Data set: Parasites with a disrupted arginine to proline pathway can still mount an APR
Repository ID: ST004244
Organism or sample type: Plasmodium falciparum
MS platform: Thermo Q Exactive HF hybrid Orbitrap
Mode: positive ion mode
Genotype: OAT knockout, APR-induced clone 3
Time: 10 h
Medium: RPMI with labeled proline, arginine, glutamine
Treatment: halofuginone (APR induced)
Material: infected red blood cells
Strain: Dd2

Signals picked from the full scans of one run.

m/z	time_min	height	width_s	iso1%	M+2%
778.573	5.56	1.5e6	3	51	-
186.222	5.56	7.2e5	3	-	-
153.060	5.57	4.7e5	2	-	-
158.027	5.57	1.7e6	5	-	-
216.085	5.57	9.6e5	8	-	-
118.065	5.58	6.6e5	3	-	-
204.087	5.58	4.6e5	3	-	-
196.170	5.58	2.8e6	2	-	-
748.526	5.58	1.2e6	3	46	-
279.093	5.58	1.1e6	3	-	-
186.222	5.58	7.0e5	7	-	-
199.189	5.59	4.6e5	2	-	-
100.076	5.59	2.6e6	1	-	-
724.527	5.59	3.1e6	3	46	10
790.537	5.59	6.2e5	3	44	-
118.065	5.60	6.0e5	1	-	-
792.553	5.61	9.7e5	4	50	-
344.227	5.61	7.8e5	6	15	3
279.093	5.61	1.2e6	3	-	-
764.521	5.62	2.5e6	3	-	-
794.569	5.62	1.1e6	3	47	-
250.988	5.62	7.5e5	15	-	-
102.128	5.63	7.0e5	5	-	-
765.524	5.63	1.2e6	3	-	-
730.574	5.63	4.6e5	3	51	15
728.559	5.63	4.2e5	3	43	-
754.573	5.63	4.1e5	3	43	10
136.062	5.63	4.0e5	1	-	-
100.076	5.64	2.5e6	1	-	-
172.133	5.64	8.9e5	3	-	-
124.087	5.65	2.7e6	2	-	-
738.506	5.65	2.6e6	3	47	-
726.543	5.65	4.2e5	3	46	-
141.000	5.66	6.2e5	5	-	-
196.170	5.67	2.7e6	3	-	-
102.128	5.67	6.8e5	3	-	-
702.542	5.67	6.4e5	3	44	10
152.057	5.67	1.6e6	2	-	-
118.065	5.67	6.6e5	7	-	-
746.569	5.68	3.4e6	3	46	11
136.062	5.68	1.1e6	4	6	-
100.076	5.68	2.7e6	5	-	-
196.170	5.69	2.7e6	2	14	-
102.128	5.70	6.8e5	1	-	-
730.537	5.70	3.9e5	3	46	-
732.553	5.70	6.6e5	3	48	11
118.065	5.70	6.1e5	1	-	-
196.170	5.70	2.7e6	2	14	1
79.836	5.70	5.0e5	3	-	-
141.000	5.71	5.4e5	4	-	-
717.525	5.72	3.2e6	4	-	-
118.065	5.72	6.4e5	5	-	-
136.062	5.72	4.5e5	2	-	-
714.506	5.74	2.5e6	4	42	-
216.085	5.74	8.4e5	5	-	-
704.521	5.74	7.8e5	4	43	9
100.076	5.74	2.6e6	3	-	-
690.506	5.75	2.6e6	3	40	-
279.093	5.75	1.1e6	8	-	-
195.088	5.75	9.1e5	6	-	-
688.490	5.75	6.0e5	3	36	-
196.170	5.76	2.8e6	6	-	-
692.522	5.76	9.7e5	3	44	9
100.076	5.76	2.5e6	2	-	-
339.289	5.76	4.0e5	3	24	-
141.000	5.77	5.4e5	9	-	-
368.424	5.77	3.8e5	6	-	-
172.133	5.78	8.6e5	8	-	-
279.093	5.79	1.1e6	19	-	-
788.542	5.79	1.7e6	4	50	-
790.558	5.79	1.0e6	5	45	-
195.088	5.79	8.7e5	2	-	-
786.527	5.79	5.6e5	4	42	-
102.128	5.80	7.4e5	6	-	-
358.367	5.81	1.9e6	4	24	2
124.087	5.82	2.7e6	1	-	-
172.133	5.82	8.6e5	2	-	-
195.088	5.82	8.5e5	2	-	-
118.065	5.82	5.9e5	3	-	-
244.263	5.83	6.3e5	1	-	-
762.527	5.83	5.5e5	4	50	-
216.085	5.85	8.4e5	1	-	-
196.170	5.85	2.8e6	2	-	-
172.133	5.85	8.3e5	2	-	-
244.263	5.86	1.2e6	3	16	2
124.087	5.87	2.8e6	4	-	-
102.128	5.88	8.2e5	6	-	-
197.173	5.88	3.8e5	3	-	-
100.076	5.89	2.9e6	1	-	-
302.305	5.89	1.4e6	7	19	-
388.253	5.89	4.8e5	5	19	-
118.065	5.89	6.2e5	2	-	-
141.000	5.89	4.9e5	2	-	-
158.027	5.90	1.4e6	3	-	-
258.279	5.90	3.9e5	8	18	-
100.076	5.91	3.0e6	3	-	-
304.284	5.91	5.7e5	17	18	-
172.133	5.91	8.4e5	7	-	-
312.362	5.91	6.9e5	6	22	-
330.300	5.91	6.3e5	7	24	-
214.253	5.91	5.6e5	6	-	-
118.065	5.92	5.8e5	2	-	-
124.087	5.92	2.6e6	1	-	-
186.222	5.94	6.0e5	15	-	-
195.088	5.94	9.9e5	8	-	-
130.159	5.95	2.0e6	1	-	-
74.096	5.96	1.3e6	7	-	-
141.000	5.96	4.9e5	3	-	-
202.216	5.97	7.9e5	8	-	-
272.294	5.97	4.2e5	4	-	-
102.128	5.98	8.2e5	5	-	-
231.170	5.98	5.8e5	5	12	-
284.331	5.98	7.2e5	6	21	-
230.248	5.98	6.7e5	8	18	-
182.190	5.98	4.5e5	4	13	-
217.154	5.99	8.8e5	6	10	-
195.088	6.00	9.9e5	3	-	-
100.076	6.01	2.9e6	5	-	-
141.000	6.01	6.9e5	2	-	-
608.392	6.01	8.9e5	4	35	8
102.128	6.02	8.5e5	4	-	-
141.000	6.03	5.9e5	2	-	-
158.027	6.04	1.4e6	3	-	-
244.263	6.04	1.5e6	5	18	-
196.170	6.04	3.0e6	11	14	-
124.087	6.04	2.4e6	3	-	-
118.065	6.04	6.3e5	8	-	-
74.096	6.05	1.2e6	2	-	-
112.050	6.05	4.0e5	1	-	-
158.027	6.06	1.5e6	2	-	-
100.076	6.07	2.9e6	3	-	-
558.318	6.08	1.5e6	3	30	5
102.128	6.08	8.4e5	2	-	-
100.076	6.08	3.1e6	2	-	-
196.170	6.08	3.1e6	4	-	-
158.027	6.08	1.4e6	1	-	-
266.074	6.09	1.2e6	4	12	-
112.051	6.09	1.1e6	2	-	-
244.092	6.09	9.0e5	4	10	-
554.287	6.09	7.7e5	3	27	-
203.139	6.10	1.8e6	3	12	-
195.088	6.10	9.1e5	4	-	-
556.303	6.10	7.6e5	3	30	-
144.982	6.11	5.5e5	2	6	-
197.173	6.11	4.0e5	2	-	-
102.128	6.12	8.1e5	2	-	-
141.958	6.12	3.9e5	1	-	-
531.291	6.12	9.8e5	3	-	-
144.982	6.12	6.2e5	2	-	-
124.087	6.13	2.3e6	2	-	-
118.065	6.13	5.5e5	2	-	-
203.139	6.14	2.0e6	5	-	-
508.303	6.14	1.0e6	3	-	-
102.128	6.14	8.0e5	2	-	-
182.985	6.14	6.1e5	3	-	-
118.065	6.15	6.0e5	1	-	-
141.000	6.15	5.9e5	4	-	-
195.088	6.15	9.2e5	2	-	-
172.133	6.16	8.0e5	15	-	-
118.065	6.17	5.4e5	1	-	-
182.985	6.17	4.3e5	1	10	23
144.982	6.18	7.6e5	2	-	-
141.959	6.18	5.4e5	1	-	-
197.173	6.18	4.0e5	4	10	-
102.128	6.19	8.4e5	2	-	-
112.051	6.20	1.3e6	2	-	-
158.027	6.20	1.2e6	2	-	-
195.088	6.21	9.2e5	4	-	-
102.128	6.21	8.7e5	1	-	-
124.087	6.21	2.3e6	3	-	-
279.093	6.21	1.1e6	35	-	-
118.065	6.21	5.6e5	2	-	-
74.096	6.22	1.4e6	1	-	-
182.985	6.22	1.1e6	2	4	13
141.959	6.22	9.0e5	2	3	-
172.956	6.22	3.8e5	2	-	-
144.982	6.22	1.7e6	2	-	-
199.189	6.22	5.8e5	26	7	-
172.133	6.23	6.8e5	5	-	-
141.000	6.23	5.0e5	2	-	-
100.076	6.24	3.0e6	4	-	-
144.982	6.24	2.3e6	1	-	-
131.162	6.24	4.1e5	3	-	-
158.027	6.25	1.5e6	6	-	-
146.980	6.25	1.1e6	3	-	-
141.000	6.25	5.1e5	1	-	-
195.088	6.26	8.4e5	2	-	-
118.065	6.26	5.8e5	4	-	-
194.116	6.26	4.3e5	1	-	-
187.144	6.26	4.0e5	2	-	-
141.959	6.26	7.9e5	1	-	-
216.085	6.27	9.9e5	22	-	-
141.000	6.27	5.3e5	2	-	-
235.180	6.27	8.5e5	2	-	-
124.087	6.29	2.0e6	2	-	-
146.980	6.29	1.4e6	4	5	-
144.982	6.29	3.1e6	5	-	-
74.096	6.29	1.4e6	6	-	-
182.985	6.29	1.2e6	2	-	-
141.959	6.29	9.1e5	2	-	-
102.128	6.29	8.8e5	4	-	-
118.065	6.29	4.9e5	2	-	-
127.073	6.29	4.0e5	1	-	-
100.076	6.29	2.9e6	3	-	-
130.159	6.30	2.6e6	3	-	-
197.173	6.30	3.9e5	2	-	-
235.180	6.31	1.3e6	5	17	-
195.088	6.31	9.0e5	4	-	-
100.076	6.32	2.9e6	2	-	-
124.087	6.32	2.1e6	4	-	-
172.133	6.32	5.9e5	2	-	-
127.073	6.32	4.6e5	2	4	-
197.173	6.32	4.0e5	2	8	-
118.065	6.32	4.9e5	2	-	-
187.225	6.33	2.2e6	2	-	-
158.027	6.33	1.1e6	2	-	-
146.980	6.33	9.1e5	2	-	-
194.115	6.33	5.7e5	7	-	-
141.000	6.34	4.9e5	4	-	-
100.076	6.34	2.9e6	2	-	-
187.225	6.35	2.1e6	1	-	-
197.173	6.35	4.0e5	2	-	-
100.075	6.36	2.8e6	2	-	-
172.133	6.36	6.8e5	5	-	-
170.081	6.36	4.5e5	5	-	-
102.128	6.36	1.0e6	3	-	-
141.000	6.37	4.9e5	2	-	-
118.065	6.38	5.2e5	1	-	-
124.087	6.38	2.1e6	4	-	-
130.159	6.38	1.9e6	5	-	-
236.114	6.38	9.0e5	13	11	-
251.175	6.38	4.0e5	6	-	-
102.128	6.39	1.0e6	3	-	-
118.065	6.40	5.5e5	4	-	-
141.000	6.40	4.6e5	2	-	-
100.076	6.41	2.8e6	2	-	-
194.115	6.41	5.7e5	6	-	-
172.133	6.41	5.4e5	1	-	-
165.113	6.42	8.2e5	3	-	-
187.225	6.43	1.9e6	1	-	-
124.087	6.44	2.2e6	3	-	-
187.225	6.44	2.0e6	4	-	-
102.128	6.44	1.1e6	3	-	-
195.088	6.44	8.6e5	16	-	-
236.114	6.44	8.0e5	9	-	-
146.980	6.44	7.0e5	1	-	-
172.133	6.44	6.1e5	3	-	-
144.982	6.45	1.9e6	3	-	-
158.027	6.45	1.6e6	3	-	-
182.985	6.45	1.0e6	1	-	-
141.959	6.45	9.6e5	1	-	-
141.000	6.45	5.3e5	4	-	-
101.071	6.46	4.2e5	8	-	-
130.159	6.47	1.4e6	5	-	-
172.133	6.47	7.3e5	5	-	-
165.113	6.47	1.3e6	4	-	-
100.076	6.48	2.8e6	1	-	-
194.115	6.49	5.3e5	2	-	-
171.149	6.49	4.6e5	2	-	-
182.985	6.49	1.1e6	2	6	14
158.027	6.50	1.5e6	4	-	-
141.959	6.50	1.1e6	2	3	4
216.085	6.50	9.0e5	7	-	-
141.000	6.50	5.0e5	2	-	-
196.170	6.50	3.0e6	16	13	-
100.076	6.51	2.9e6	1	-	-
197.173	6.51	4.1e5	4	-	-
187.225	6.52	1.8e6	2	-	-
194.115	6.52	5.9e5	3	-	-
118.065	6.52	5.3e5	3	-	-
165.113	6.53	1.5e6	3	-	-
74.096	6.53	1.4e6	8	-	-
102.128	6.53	1.1e6	3	-	-
156.138	6.53	4.6e5	7	-	-
171.149	6.54	6.8e5	3	-	-
100.076	6.54	2.9e6	2	-	-
156.138	6.54	4.7e5	3	-	-
124.087	6.54	3.2e6	1	-	-
172.133	6.54	6.2e5	3	-	-
194.115	6.54	5.5e5	4	-	-
158.027	6.55	1.4e6	2	-	-
182.985	6.55	9.3e5	4	-	-
118.065	6.55	5.1e5	1	-	-
141.000	6.55	5.0e5	2	-	-
144.982	6.56	1.9e6	2	-	-
146.980	6.56	7.7e5	2	-	-
165.113	6.56	1.5e6	2	-	-
118.065	6.57	5.0e5	2	-	-
139.123	6.57	3.9e5	1	-	-
171.149	6.57	7.4e5	5	11	-
172.133	6.57	6.2e5	2	-	-
100.076	6.58	2.8e6	2	-	-
143.118	6.58	1.4e6	10	-	-
102.128	6.58	1.1e6	1	-	-
146.980	6.58	7.2e5	3	-	-
139.123	6.58	4.5e5	1	-	-
144.982	6.59	1.6e6	1	-	-
141.000	6.59	4.3e5	2	-	-
139.123	6.60	4.8e5	3	9	-
74.096	6.61	1.6e6	2	-	-
101.071	6.61	1.2e6	1	-	-
118.065	6.61	5.0e5	6	-	-
100.112	6.61	4.9e5	6	-	-
116.107	6.61	4.4e5	8	8	-
143.118	6.61	1.6e6	1	-	-
196.170	6.61	2.9e6	3	12	1
165.113	6.61	1.6e6	6	10	-
101.071	6.61	1.4e6	1	-	-
130.159	6.61	1.1e6	5	-	-
172.133	6.61	5.9e5	4	-	-
74.096	6.62	1.7e6	2	5	-
144.982	6.63	1.6e6	3	-	-
182.985	6.63	1.0e6	1	-	-
194.115	6.63	4.5e5	2	-	-
158.027	6.64	1.3e6	6	-	-
216.085	6.64	9.0e5	12	-	-
141.959	6.64	9.6e5	3	4	-
146.980	6.64	7.3e5	4	-	-
187.225	6.64	1.4e6	2	-	-
74.096	6.65	1.6e6	2	-	-
101.071	6.65	1.3e6	4	6	-
143.118	6.65	1.3e6	1	-	-
195.088	6.65	6.5e5	6	-	-
114.066	6.65	6.1e5	1	-	-
766.573	6.66	5.6e5	4	44	-
144.982	6.67	8.9e5	2	-	-
141.000	6.67	4.9e5	7	-	-
116.107	6.67	3.7e5	2	-	-
279.093	6.68	8.2e5	6	-	-
197.173	6.68	3.8e5	7	-	-
187.225	6.68	1.2e6	1	-	-
114.066	6.68	8.5e5	2	5	-
102.128	6.69	1.5e6	8	7	-
187.225	6.69	1.3e6	3	-	-
101.071	6.69	1.2e6	1	-	-
143.118	6.69	1.2e6	2	-	-
130.159	6.69	7.3e5	1	-	-
144.982	6.70	7.7e5	6	-	-
182.985	6.70	5.8e5	2	-	-
141.959	6.70	5.0e5	3	-	-
205.097	6.70	4.9e5	1	-	-
101.071	6.70	1.2e6	1	-	-
87.622	6.70	5.7e5	1	-	-
86.950	6.71	3.8e5	5	-	-
780.552	6.71	3.1e6	4	53	-
101.071	6.71	1.1e6	1	-	-
768.589	6.71	7.7e5	3	54	-
188.071	6.71	3.7e5	3	14	-
87.398	6.72	1.1e6	2	-	-
74.096	6.72	9.5e5	3	-	-
744.590	6.73	1.1e6	3	50	-
74.096	6.73	9.2e5	1	-	-
118.065	6.73	4.9e5	9	-	-
87.622	6.73	1.5e6	3	-	-
141.959	6.73	8.1e5	1	-	-
87.510	6.73	6.1e5	3	-	-
87.735	6.73	4.4e5	2	-	-
197.152	6.73	3.8e5	3	14	-
87.511	6.73	3.7e5	3	-	-
428.373	6.74	2.9e6	3	26	5
87.399	6.74	1.3e6	3	-	-
742.574	6.74	7.6e5	3	48	-
87.623	6.74	7.6e5	3	-	-
87.399	6.74	7.5e5	2	-	-
87.734	6.74	7.0e5	2	-	-
87.174	6.74	5.9e5	3	-	-
730.573	6.74	5.2e5	3	-	-
84.619	6.75	1.2e6	1	-	-
158.027	6.75	1.1e6	2	-	-
84.508	6.75	2.7e6	1	-	-
772.583	6.76	2.5e6	4	47	-
791.634	6.76	4.2e5	2	30	-
184.073	6.76	2.3e6	7	-	-
426.357	6.76	6.2e5	4	-	-
761.545	6.76	4.5e5	4	33	-
158.027	6.77	1.4e6	2	-	-
141.000	6.77	5.8e5	4	-	-
761.618	6.77	4.7e5	2	-	-
763.593	6.77	2.4e6	2	13	-
84.619	6.77	2.2e6	4	-	-
100.076	6.77	1.8e6	2	-	-
84.620	6.77	1.4e6	3	-	-
190.397	6.77	4.6e5	3	-	-
124.087	6.78	2.5e6	2	-	-
190.147	6.78	9.6e5	4	16	-
190.395	6.78	6.2e5	4	-	-
84.731	6.78	5.0e5	4	-	-
84.284	6.78	1.5e6	4	-	-
770.567	6.78	5.6e5	5	61	-
84.509	6.78	2.9e6	1	-	-
190.144	6.78	1.3e6	4	-	-
84.732	6.78	7.0e5	3	-	-
84.395	6.78	6.1e5	4	-	-
189.640	6.78	4.1e5	3	-	-
84.285	6.79	1.3e6	3	-	-
744.553	6.80	1.6e6	3	45	-
102.128	6.80	8.1e5	1	-	-
101.071	6.81	1.0e6	2	-	-
81.617	6.81	8.4e5	1	-	-
74.096	6.81	8.4e5	3	-	-
